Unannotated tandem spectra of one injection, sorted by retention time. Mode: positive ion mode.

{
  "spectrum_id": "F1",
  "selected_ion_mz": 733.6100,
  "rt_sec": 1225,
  "peak_list": {"184.0737": 100, "185.0774": 27, "186.0780": 10}
}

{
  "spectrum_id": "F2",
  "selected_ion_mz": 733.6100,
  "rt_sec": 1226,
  "peak_list": {"184.0307": 100, "185.0730": 30, "186.0441": 11, "715.6197": 21}
}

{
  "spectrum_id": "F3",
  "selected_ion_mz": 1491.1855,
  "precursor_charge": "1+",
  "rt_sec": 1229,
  "peak_list": {"731.6738": 53, "760.6761": 72, "774.7306": 10, "943.1266": 8, "943.7623": 100}
}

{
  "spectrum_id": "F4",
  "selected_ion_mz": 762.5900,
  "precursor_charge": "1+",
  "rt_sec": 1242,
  "peak_list": {"184.0489": 100, "185.0605": 26, "186.0537": 11}
}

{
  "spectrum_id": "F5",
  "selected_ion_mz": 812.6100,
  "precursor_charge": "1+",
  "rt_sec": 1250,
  "peak_list": {"184.0604": 100, "185.0254": 15}
}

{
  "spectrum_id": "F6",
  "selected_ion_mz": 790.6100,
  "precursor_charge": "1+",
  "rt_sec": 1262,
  "peak_list": {"184.0737": 100, "185.0773": 40, "186.0780": 38, "187.0816": 8}
}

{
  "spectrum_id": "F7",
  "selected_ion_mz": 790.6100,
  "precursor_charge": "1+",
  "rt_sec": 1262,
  "peak_list": {"184.0804": 100, "185.0949": 44, "186.0683": 34, "187.1083": 8}
}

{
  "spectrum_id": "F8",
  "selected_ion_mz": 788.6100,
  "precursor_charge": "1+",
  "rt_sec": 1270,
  "peak_list": {"184.0856": 100, "185.0281": 18, "186.0062": 5}
}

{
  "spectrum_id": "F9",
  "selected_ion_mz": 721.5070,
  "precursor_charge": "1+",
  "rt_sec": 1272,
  "peak_list": {"184.0714": 100, "185.1848": 6, "186.0279": 8, "283.2454": 14, "284.2317": 5, "480.4026": 5, "488.2407": 10, "519.3338": 5, "574.8431": 5, "580.7150": 6, "591.3002": 4, "596.5213": 7, "597.6069": 20, "633.4806": 6, "661.3847": 9, "703.5779": 20, "704.7715": 13}
}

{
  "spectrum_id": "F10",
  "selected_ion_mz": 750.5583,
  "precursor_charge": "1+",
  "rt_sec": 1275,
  "peak_list": {"146.9821": 10, "184.0736": 100, "185.0772": 19, "186.0779": 6, "387.2895": 4}
}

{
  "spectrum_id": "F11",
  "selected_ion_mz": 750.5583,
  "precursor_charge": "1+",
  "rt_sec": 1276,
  "peak_list": {"184.0733": 100, "185.0502": 22, "364.2953": 31, "387.3151": 13, "390.3328": 19, "392.3434": 8, "609.6404": 5, "625.5755": 64, "626.6053": 69, "663.5803": 7, "706.5663": 9, "707.6847": 10, "732.7305": 11}
}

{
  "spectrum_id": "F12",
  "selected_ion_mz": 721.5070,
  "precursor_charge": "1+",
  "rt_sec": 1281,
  "peak_list": {"184.0738": 100, "185.0774": 21, "186.0782": 10}
}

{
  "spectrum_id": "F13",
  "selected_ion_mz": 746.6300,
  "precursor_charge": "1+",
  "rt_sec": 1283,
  "peak_list": {"184.0544": 100, "185.0580": 16, "604.6052": 4, "605.6030": 33, "728.7073": 10}
}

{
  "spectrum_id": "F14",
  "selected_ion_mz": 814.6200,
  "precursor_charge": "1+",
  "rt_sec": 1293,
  "peak_list": {"184.0392": 100, "185.0584": 18}
}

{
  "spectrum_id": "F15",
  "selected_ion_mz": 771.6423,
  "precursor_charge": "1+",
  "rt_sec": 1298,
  "peak_list": {"184.0451": 100, "711.6216": 16, "712.6265": 5, "753.7204": 14}
}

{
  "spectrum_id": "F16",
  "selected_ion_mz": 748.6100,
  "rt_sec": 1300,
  "peak_list": {"184.0504": 100, "185.0371": 25, "186.0289": 6}
}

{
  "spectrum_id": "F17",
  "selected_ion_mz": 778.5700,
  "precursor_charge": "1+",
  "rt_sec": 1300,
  "peak_list": {"385.3928": 13, "386.3348": 21, "387.3397": 12, "389.4081": 33, "390.3446": 100, "392.3413": 52, "393.3452": 70, "394.3528": 29, "637.6458": 8, "759.7131": 10, "760.6934": 35}
}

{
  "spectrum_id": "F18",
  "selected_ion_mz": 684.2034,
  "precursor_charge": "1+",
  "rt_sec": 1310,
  "peak_list": {"147.0660": 8, "149.0451": 28, "167.0555": 4, "207.0327": 8, "221.0848": 45, "223.0642": 7, "225.0434": 30, "239.0955": 15, "266.2845": 12, "266.9998": 9, "281.0515": 18, "285.0101": 19, "299.0625": 14, "341.0185": 100, "355.0708": 69, "359.0290": 81, "400.9856": 16, "418.9953": 4, "429.0892": 41, "475.0039": 8}
}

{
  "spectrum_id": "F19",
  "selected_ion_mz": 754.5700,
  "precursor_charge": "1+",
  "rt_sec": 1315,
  "peak_list": {"361.3254": 16, "362.3360": 22, "363.3170": 15, "392.3443": 70, "393.3523": 100, "394.3332": 56, "735.7198": 11, "736.6669": 54}
}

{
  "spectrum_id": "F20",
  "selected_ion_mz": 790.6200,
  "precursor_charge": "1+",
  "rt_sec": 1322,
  "peak_list": {"184.0624": 100, "185.0664": 16, "747.5246": 20, "790.6260": 33}
}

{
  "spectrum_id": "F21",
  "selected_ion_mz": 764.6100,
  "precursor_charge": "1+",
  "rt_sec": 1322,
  "peak_list": {"184.0671": 100, "185.0267": 24, "186.0350": 7, "640.5901": 5}
}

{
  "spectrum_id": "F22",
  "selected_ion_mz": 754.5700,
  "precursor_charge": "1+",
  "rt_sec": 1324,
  "peak_list": {"361.3558": 14, "362.3356": 25, "363.3426": 15, "392.3983": 72, "393.3674": 100, "394.3403": 60, "613.6419": 60, "735.6931": 5, "736.6835": 37}
}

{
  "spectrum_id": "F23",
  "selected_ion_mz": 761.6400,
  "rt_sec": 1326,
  "peak_list": {"184.0513": 100, "185.0372": 28, "186.0995": 11, "743.7596": 19}
}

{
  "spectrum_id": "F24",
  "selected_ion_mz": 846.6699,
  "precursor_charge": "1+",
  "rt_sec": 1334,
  "peak_list": {"146.9820": 20, "176.9012": 5, "184.0737": 100, "237.0524": 6, "313.7611": 6, "346.3007": 6, "478.8524": 7, "484.0523": 8, "648.6810": 7, "655.1816": 7, "682.5225": 6, "787.5597": 12, "823.8221": 7}
}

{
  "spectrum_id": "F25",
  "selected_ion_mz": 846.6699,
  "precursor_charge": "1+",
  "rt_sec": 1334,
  "peak_list": {"184.1714": 4, "661.8168": 13, "787.7064": 51, "788.7526": 100, "816.5783": 16}
}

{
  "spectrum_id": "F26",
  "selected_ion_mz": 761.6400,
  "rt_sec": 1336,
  "peak_list": {"184.0738": 100, "185.0775": 21, "186.0781": 7}
}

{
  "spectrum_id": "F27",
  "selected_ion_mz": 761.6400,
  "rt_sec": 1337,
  "peak_list": {"184.0648": 100, "185.0299": 24, "186.0214": 8, "743.7126": 17}
}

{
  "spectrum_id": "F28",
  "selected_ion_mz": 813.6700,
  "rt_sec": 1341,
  "peak_list": {"184.0613": 100, "185.0585": 26, "186.0217": 6, "794.7565": 11, "795.7709": 15}
}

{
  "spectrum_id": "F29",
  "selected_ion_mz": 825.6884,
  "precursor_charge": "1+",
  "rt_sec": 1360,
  "peak_list": {"184.0569": 100, "185.0386": 7, "765.6290": 11, "766.5976": 17, "795.4762": 4, "796.3222": 6, "807.6860": 11}
}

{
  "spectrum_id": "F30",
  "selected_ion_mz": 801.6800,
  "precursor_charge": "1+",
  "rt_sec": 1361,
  "peak_list": {"184.0696": 100, "185.0388": 20, "186.0872": 6, "782.8151": 11, "783.7666": 18}
}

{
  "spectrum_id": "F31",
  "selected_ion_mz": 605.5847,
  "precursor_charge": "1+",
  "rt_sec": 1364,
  "peak_list": {"299.2491": 52, "346.3547": 44, "570.5616": 53, "588.5170": 100}
}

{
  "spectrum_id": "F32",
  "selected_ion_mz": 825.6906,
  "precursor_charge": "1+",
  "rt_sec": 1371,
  "peak_list": {"184.0693": 100, "765.6220": 6, "766.6674": 23, "807.8466": 20, "825.6835": 26}
}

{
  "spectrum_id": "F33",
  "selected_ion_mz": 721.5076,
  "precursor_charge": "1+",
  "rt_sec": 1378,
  "peak_list": {"184.0682": 16, "185.0112": 10, "269.3135": 10, "433.2631": 10, "447.2455": 13, "451.3064": 11, "465.3531": 23, "477.3986": 16, "493.3354": 13, "503.3579": 10, "509.6066": 9, "517.2213": 12, "519.4144": 11, "533.3617": 18, "535.3962": 9, "537.5964": 11, "563.3674": 13, "565.3889": 10, "577.2548": 10, "590.7070": 12, "591.3779": 35, "597.5940": 28, "607.4233": 11, "621.3566": 11, "624.6357": 10, "633.2927": 21, "647.4684": 12, "661.4692": 64, "663.5524": 30, "685.4877": 21, "686.4056": 13, "694.6809": 29, "702.8461": 26, "703.6309": 100, "704.5109": 22, "712.7645": 10}
}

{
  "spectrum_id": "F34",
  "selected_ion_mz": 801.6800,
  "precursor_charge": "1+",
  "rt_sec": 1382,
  "peak_list": {"184.0195": 100, "185.0337": 15, "782.6866": 8, "783.6890": 11}
}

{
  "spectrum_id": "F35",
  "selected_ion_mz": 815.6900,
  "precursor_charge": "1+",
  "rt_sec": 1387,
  "peak_list": {"184.0654": 100, "185.0190": 27, "186.0192": 9, "691.6224": 5, "797.7286": 32}
}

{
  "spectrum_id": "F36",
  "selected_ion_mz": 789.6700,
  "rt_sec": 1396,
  "peak_list": {"184.0910": 100, "185.0186": 18, "770.6905": 16, "771.6965": 8}
}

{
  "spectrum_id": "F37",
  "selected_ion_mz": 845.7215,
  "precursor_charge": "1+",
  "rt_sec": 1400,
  "peak_list": {"104.1069": 11, "125.0001": 4, "184.0737": 100, "185.0775": 6, "264.2696": 8, "491.7987": 4, "520.8268": 6, "521.3303": 5, "521.8284": 13, "612.6074": 10, "613.6083": 7, "630.6248": 6}
}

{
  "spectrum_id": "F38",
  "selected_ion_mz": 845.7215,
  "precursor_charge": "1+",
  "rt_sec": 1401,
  "peak_list": {"184.0086": 16, "460.4038": 5, "521.0071": 5, "530.2360": 24, "531.0537": 25, "543.4327": 4, "607.5162": 10, "613.5833": 4, "630.7391": 32, "631.6892": 19, "662.6752": 7, "683.6055": 4, "715.5208": 4, "753.8649": 13, "754.7495": 8, "785.6456": 4, "786.6639": 7, "787.6492": 6, "806.9485": 10, "807.6974": 6, "809.7189": 12, "810.6938": 6, "815.9391": 58, "816.7393": 34, "827.0762": 6, "827.7506": 27, "828.7382": 4, "836.4902": 100, "837.2177": 65}
}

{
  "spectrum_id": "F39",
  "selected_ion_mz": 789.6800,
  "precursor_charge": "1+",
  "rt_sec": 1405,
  "peak_list": {"184.1002": 100, "185.1317": 23, "186.0914": 7, "770.7584": 7, "771.7626": 15}
}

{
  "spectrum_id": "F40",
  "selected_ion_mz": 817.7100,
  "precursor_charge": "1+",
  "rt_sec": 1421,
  "peak_list": {"184.0343": 100, "185.0356": 28, "186.0651": 11, "757.6364": 7, "774.7609": 6, "799.8069": 19}
}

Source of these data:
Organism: Homo sapiens
Acquired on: LTQ Velos ETD
Study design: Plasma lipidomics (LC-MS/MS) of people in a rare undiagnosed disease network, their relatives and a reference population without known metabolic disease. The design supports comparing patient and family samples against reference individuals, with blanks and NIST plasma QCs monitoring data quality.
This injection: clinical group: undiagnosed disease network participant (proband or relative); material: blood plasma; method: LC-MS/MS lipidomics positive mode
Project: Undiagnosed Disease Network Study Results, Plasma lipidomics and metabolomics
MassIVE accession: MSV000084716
